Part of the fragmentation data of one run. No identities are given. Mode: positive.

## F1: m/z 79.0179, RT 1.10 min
Ion m/z,INTENSITY
53.0390,60
56.9651,999
58.5049,232
61.0109,34
63.9980,99
67.5100,244
70.0126,41
76.5153,42
79.0215,150

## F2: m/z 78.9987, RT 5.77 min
Ion m/z,INTENSITY
54.1560,89
58.4513,90
59.5485,84
60.1312,86
61.0109,448
63.9980,999
70.6787,133
70.6820,188
72.8754,87

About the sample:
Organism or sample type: Mus musculus
Mass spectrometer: Q Exactive
Method: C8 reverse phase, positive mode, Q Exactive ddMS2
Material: small intestine tissue
Treatment: uninfected control
Time: 12 days post infection
Distance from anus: 15 cm
Health: healthy
Setting: ileum
Title: Mice GIMap Small-Intestine Positive
